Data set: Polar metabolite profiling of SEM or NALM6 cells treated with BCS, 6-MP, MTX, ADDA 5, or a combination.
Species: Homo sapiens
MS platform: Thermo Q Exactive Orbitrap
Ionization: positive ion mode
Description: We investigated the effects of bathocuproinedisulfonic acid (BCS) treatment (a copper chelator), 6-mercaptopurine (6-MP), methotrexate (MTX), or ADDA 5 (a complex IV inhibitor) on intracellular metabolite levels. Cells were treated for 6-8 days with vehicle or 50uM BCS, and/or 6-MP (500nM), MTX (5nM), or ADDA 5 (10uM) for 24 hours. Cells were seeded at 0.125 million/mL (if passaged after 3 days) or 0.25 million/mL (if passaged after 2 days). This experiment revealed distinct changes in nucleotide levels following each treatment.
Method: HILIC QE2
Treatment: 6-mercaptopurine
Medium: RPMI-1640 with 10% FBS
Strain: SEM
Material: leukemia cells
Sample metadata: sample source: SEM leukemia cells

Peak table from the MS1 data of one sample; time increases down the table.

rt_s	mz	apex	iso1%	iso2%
363	227.103	1.9e5	-	-
363	272.124	1.7e5	-	-
365	225.087	8.5e5	-	-
365	117.066	6.7e5	-	-
365	275.123	6.5e5	-	-
365	75.055	3.8e5	-	-
365	277.103	2.5e5	-	-
365	299.123	1.9e5	-	-
365	228.098	1.9e5	-	-
366	97.076	1.5e6	-	-
366	87.055	8.0e5	-	-
366	115.050	4.7e5	-	-
366	183.076	3.1e5	-	-
369	123.079	1.7e6	-	-
369	85.040	1.6e6	-	-
369	125.084	1.6e6	-	-
369	99.079	1.5e6	-	-
369	82.053	4.6e5	-	-
369	99.068	4.5e5	-	-
369	72.068	3.8e5	-	-
369	149.095	1.8e5	-	-
369	150.086	1.8e5	-	-
371	205.097	1.5e6	-	-
371	196.119	1.3e6	-	-
371	161.082	1.1e6	-	-
371	216.134	1.0e6	-	-
371	202.109	9.3e5	13	-
371	166.098	8.5e5	-	-
371	160.060	7.7e5	-	-
371	194.140	6.3e5	-	-
371	123.075	4.4e5	-	-
371	120.056	3.9e5	-	-
371	189.113	3.5e5	-	-
371	190.071	3.0e5	-	-
371	155.129	2.9e5	-	-
371	121.064	2.8e5	-	-
371	111.079	2.5e5	-	-
371	136.051	1.8e5	-	-
371	261.145	1.6e5	-	-
372	197.103	5.9e5	-	-
375	153.077	1.7e6	-	-
375	139.098	1.7e6	-	-
375	165.113	1.6e6	8	-
375	87.055	1.3e6	-	-
375	100.087	1.2e6	-	-
375	138.103	1.1e6	8	-
375	115.050	1.1e6	-	-
375	115.087	1.1e6	-	-
375	138.066	1.1e6	-	-
375	112.051	1.0e6	-	-
375	181.108	9.1e5	-	-
375	99.092	8.7e5	-	-
375	155.093	8.1e5	-	-
375	117.066	8.0e5	-	-
375	109.076	7.8e5	-	-
375	107.060	7.7e5	-	-
375	158.092	7.1e5	-	-
375	128.082	7.0e5	-	-
375	156.077	6.5e5	-	-
375	144.077	6.3e5	-	-
375	75.055	5.5e5	-	-
375	183.124	5.5e5	-	-
375	167.129	5.4e5	-	-
375	213.087	5.2e5	-	-
375	124.051	4.7e5	-	-
375	102.066	4.5e5	-	-
375	86.060	4.3e5	-	-
375	183.088	3.9e5	-	-
375	96.056	3.7e5	-	-
375	206.140	3.7e5	-	-
375	185.103	3.0e5	-	-
375	108.056	2.9e5	-	-
375	152.118	2.7e5	-	-
375	222.135	2.7e5	-	-
375	210.135	2.6e5	-	-
375	141.114	2.4e5	-	-
375	168.096	2.3e5	-	-
375	156.113	2.1e5	-	-
375	249.145	2.0e5	-	-
375	172.072	1.7e5	-	-
375	224.114	1.6e5	-	-
375	121.076	1.6e5	-	-
376	178.109	1.7e6	9	-
376	216.087	1.4e6	10	-
376	136.087	1.3e6	7	15
376	192.124	1.2e6	-	-
376	190.109	1.1e6	14	-
376	131.082	1.0e6	-	-
376	138.076	7.2e5	-	-
376	217.082	6.8e5	-	-
376	208.119	5.9e5	-	-
376	165.077	4.9e5	-	-
376	176.093	4.8e5	-	-
376	177.113	4.8e5	-	-
376	164.093	4.7e5	-	-
376	148.087	4.6e5	-	-
376	152.082	4.2e5	-	-
376	219.135	4.1e5	-	-
376	206.104	3.8e5	-	-
376	194.104	3.7e5	-	-
376	180.124	3.7e5	-	-
376	175.098	3.5e5	-	-
376	233.151	3.5e5	-	-
376	217.119	3.0e5	-	-
376	180.096	3.0e5	-	-
376	179.129	2.5e5	-	-
376	229.119	2.4e5	-	-
376	283.092	2.4e5	-	-
376	243.135	2.4e5	-	-
376	123.067	2.4e5	-	-
376	107.065	2.3e5	-	-
376	247.130	2.1e5	-	-
376	169.145	2.1e5	-	-
376	123.092	2.0e5	-	-
376	157.072	1.9e5	-	-
376	191.093	1.9e5	-	-
376	216.124	1.8e5	-	-
376	218.103	1.7e5	-	-
376	127.098	1.7e5	-	-
376	205.119	1.5e5	-	-
376	177.077	1.5e5	-	-
378	104.053	9.3e5	-	-
378	158.068	9.3e5	-	-
378	155.069	8.8e5	-	-
378	231.135	4.9e5	-	-
378	134.071	4.1e5	-	-
378	220.119	3.8e5	-	-
378	135.067	2.3e5	-	-
379	192.050	1.0e6	-	-
379	294.081	2.0e5	-	-
379	131.034	1.6e5	-	-
381	814.933	1.3e6	32	-
381	319.065	1.0e6	-	-
381	113.023	5.9e5	-	-
381	174.040	3.9e5	-	-
381	516.038	3.1e5	-	-
381	198.076	2.0e5	-	-
381	156.029	1.8e5	-	-
381	341.047	1.8e5	-	-
382	124.083	1.4e6	-	-
382	124.076	1.8e5	-	-
382	125.092	1.6e5	-	-
384	90.055	1.8e6	-	-
384	72.044	5.5e5	-	-
385	84.044	8.0e5	-	-
387	119.082	1.5e6	-	-
387	103.087	1.4e6	5	-
387	74.096	3.5e5	-	-
387	98.074	2.1e5	-	-
388	123.079	1.3e6	-	-
388	124.083	1.1e6	-	-
388	86.084	4.7e5	-	-
390	124.083	6.9e5	-	-
390	135.102	5.7e5	-	-
390	154.117	1.7e5	-	-
391	99.055	1.8e6	-	-
391	76.039	1.3e6	-	-
391	111.067	1.1e6	-	-
391	214.071	1.1e6	-	-
391	115.050	1.0e6	-	-
391	87.055	1.0e6	-	-
391	123.055	9.5e5	-	-
391	111.055	9.1e5	-	-
391	115.087	8.6e5	-	-
391	100.087	7.0e5	-	-
391	117.066	6.3e5	-	-
391	107.060	5.3e5	-	-
391	460.042	4.7e5	-	-
391	84.056	4.6e5	-	-
391	99.068	4.1e5	-	-
391	438.124	3.3e5	-	-
391	836.913	3.2e5	-	-
391	112.039	3.1e5	-	-
391	788.614	2.2e5	-	-
393	189.087	4.5e5	-	-
393	317.097	4.0e5	-	-
394	160.080	2.9e5	-	-
396	177.087	1.6e5	-	-
397	217.045	4.0e5	-	-
397	256.056	2.2e5	-	-
399	99.075	1.7e6	-	-
399	232.081	1.6e6	13	-
399	74.060	1.4e6	-	-
399	153.077	1.4e6	-	-
399	87.055	1.3e6	-	-
399	418.960	1.2e6	18	-
399	76.039	1.2e6	-	-
399	85.040	1.2e6	-	-
399	380.090	1.2e6	17	-
399	115.050	1.1e6	-	-
399	111.066	1.1e6	-	-
399	99.079	1.0e6	-	-
399	123.079	9.4e5	-	-
399	112.051	9.2e5	-	-
399	100.087	8.8e5	-	-
399	115.087	8.6e5	-	-
399	158.092	7.6e5	-	-
399	814.932	7.5e5	-	-
399	117.066	7.2e5	-	-
399	109.076	6.8e5	-	-
399	155.093	6.6e5	-	-
399	130.098	6.5e5	-	-
399	152.057	6.2e5	-	-
399	86.084	5.5e5	-	-
399	107.060	5.4e5	-	-
399	99.092	5.1e5	-	-
399	184.108	4.9e5	-	-
399	75.055	4.4e5	-	-
399	96.056	4.3e5	-	-
399	225.087	4.2e5	-	-
399	836.913	3.8e5	-	-
399	102.066	3.8e5	-	-
399	561.073	3.6e5	-	-
399	124.051	3.5e5	-	-
399	445.108	3.4e5	-	-
399	82.052	3.2e5	-	-
399	212.055	2.9e5	-	-
399	233.077	2.7e5	-	-
399	116.082	2.6e5	-	-
399	144.113	2.5e5	-	-
399	385.069	2.3e5	-	-
399	108.056	2.2e5	-	-
399	440.943	2.2e5	-	-
399	289.055	2.0e5	-	-
399	100.051	1.9e5	-	-
399	124.064	1.6e5	-	-
403	146.045	6.1e5	-	-
403	150.058	5.3e5	-	-
403	139.119	3.1e5	-	-
403	138.076	2.7e5	-	-
403	114.103	2.6e5	-	-
403	235.130	2.3e5	-	-
403	209.103	1.8e5	-	-
403	121.076	1.7e5	-	-
406	203.139	3.6e5	-	-
407	178.123	2.9e5	-	-
407	218.066	1.7e5	-	-
409	134.081	3.5e5	-	-
409	202.119	2.0e5	-	-
410	217.045	3.4e5	-	-
412	99.079	1.5e6	-	-
412	97.076	1.4e6	-	-
412	99.055	1.4e6	-	-
412	124.083	1.1e6	-	-
412	124.082	1.1e6	-	-
412	85.040	1.1e6	-	-
412	100.063	1.0e6	-	-
412	119.082	9.7e5	-	-
412	123.079	9.0e5	-	-
412	111.067	8.3e5	-	-
412	74.060	7.5e5	-	-
412	139.074	6.9e5	-	-
412	112.051	6.4e5	-	-
412	115.050	5.7e5	-	-
412	114.066	5.4e5	-	-
412	115.087	5.3e5	-	-
412	99.092	3.1e5	-	-
412	84.056	2.6e5	-	-
416	75.055	2.6e5	-	-
416	182.045	1.9e5	-	-
418	158.154	1.0e6	9	-
418	410.101	2.7e5	-	-
418	278.087	2.6e5	-	-
418	300.069	2.6e5	-	-
419	76.039	7.5e5	-	-
419	101.035	7.2e5	-	-
419	397.145	4.9e5	-	-
419	260.076	2.2e5	-	-
419	98.076	2.0e5	-	-
424	100.112	6.4e5	-	-
425	77.091	8.5e5	-	-
425	103.039	5.5e5	-	-
425	72.081	3.7e5	-	-
425	85.028	1.9e5	-	-
427	124.083	7.3e5	-	-
427	124.083	6.8e5	-	-
427	117.066	4.6e5	-	-
427	86.084	3.5e5	-	-
427	160.133	2.7e5	-	-
427	145.097	2.3e5	-	-
427	102.074	2.2e5	-	-
427	181.028	2.0e5	-	-
427	98.075	2.0e5	-	-
427	113.107	1.8e5	-	-
427	205.191	1.7e5	-	-
427	168.077	1.6e5	-	-
427	132.095	1.6e5	-	-
427	721.505	1.6e5	48	-
427	461.358	1.5e5	-	-
428	87.092	1.6e6	-	-
428	128.118	1.4e6	-	-
428	84.044	1.0e6	-	-
428	103.087	8.7e5	-	-
428	87.055	6.9e5	-	-
428	79.021	6.6e5	-	-
428	88.076	6.5e5	-	-
428	135.102	4.8e5	-	-
428	139.074	4.8e5	-	-
428	158.092	4.5e5	-	-
428	130.098	4.4e5	-	-
428	146.081	4.1e5	-	-
428	75.076	3.5e5	-	-
428	116.082	2.4e5	-	-
428	100.051	1.7e5	-	-
428	117.102	1.7e5	-	-
428	120.070	1.6e5	-	-
430	73.076	4.2e5	-	-
430	102.066	3.4e5	-	-
430	161.092	3.1e5	-	-
433	230.186	1.1e6	11	-
434	165.051	5.9e5	-	-
434	295.053	4.3e5	-	-
436	273.071	1.3e6	9	-
436	271.092	1.0e6	14	-
436	358.124	9.7e5	13	-
436	245.077	8.8e5	8	-
436	242.113	4.9e5	-	-
436	361.124	3.5e5	-	-
436	319.113	3.4e5	-	-
436	297.069	3.4e5	-	-
436	409.085	1.8e5	-	-
436	297.108	1.7e5	-	-
437	387.103	1.3e6	19	-
437	282.083	1.1e6	-	-
437	289.103	6.5e5	-	-
437	415.098	5.2e5	-	-
437	195.077	5.0e5	-	-
437	213.087	4.8e5	-	-
437	121.040	4.7e5	-	-
437	347.108	4.5e5	-	-
437	149.071	4.3e5	-	-
437	344.108	3.8e5	-	-
437	259.092	3.7e5	-	-
437	399.103	3.7e5	-	-
437	415.080	3.5e5	-	-
437	525.147	3.4e5	-	-
437	227.066	3.3e5	-	-
437	241.154	3.3e5	-	-
437	199.071	3.0e5	-	-
437	359.108	2.8e5	-	-
437	325.064	2.6e5	-	-
437	286.103	2.3e5	-	-
437	310.067	2.1e5	-	-
437	261.144	2.1e5	-	-
437	328.077	2.0e5	-	-
437	241.082	2.0e5	-	-
437	341.097	2.0e5	-	-
437	417.114	1.9e5	-	-
437	308.097	1.9e5	-	-
437	468.124	1.6e5	-	-
439	303.082	1.3e6	10	-
439	452.075	1.0e6	24	-
439	433.108	7.6e5	17	-
439	454.055	6.6e5	-	-
439	124.063	5.3e5	-	-
439	243.097	4.4e5	-	-
439	772.067	3.9e5	-	-
439	367.005	2.8e5	-	-
439	371.054	2.7e5	-	-
439	482.086	2.7e5	-	-
439	457.064	2.0e5	-	-
439	186.040	2.0e5	-	-
439	385.087	1.8e5	-	-
442	192.050	1.3e6	-	-
442	75.076	1.1e6	-	-
442	125.082	9.4e5	-	-
442	124.100	8.5e5	-	-
442	306.082	8.0e5	-	-
442	305.098	4.8e5	-	-
442	155.045	4.6e5	-	-
442	121.081	4.6e5	-	-
442	143.045	2.5e5	-	-
442	137.035	2.0e5	-	-
442	391.097	1.8e5	-	-
443	119.082	9.4e5	-	-
443	100.063	7.5e5	-	-
443	101.035	7.4e5	-	-
443	109.040	7.3e5	-	-
443	538.005	7.2e5	25	-
443	115.050	4.4e5	-	-
443	272.076	3.6e5	-	-
443	239.066	2.9e5	-	-
445	378.139	1.6e6	21	-
445	110.071	1.3e6	-	-
445	142.098	1.2e6	-	-
445	97.076	1.1e6	-	-
445	87.055	7.6e5	-	-
445	85.040	7.6e5	-	-
445	124.082	7.3e5	-	-
445	261.108	6.2e5	-	-
445	115.087	6.1e5	-	-
445	79.021	5.5e5	-	-
445	319.065	4.2e5	-	-
445	86.084	3.8e5	-	-
445	228.050	2.6e5	-	-
445	96.068	2.6e5	-	-
445	211.071	2.4e5	-	-
446	84.044	7.5e5	-	-
446	116.075	4.6e5	-	-
446	116.067	3.6e5	-	-
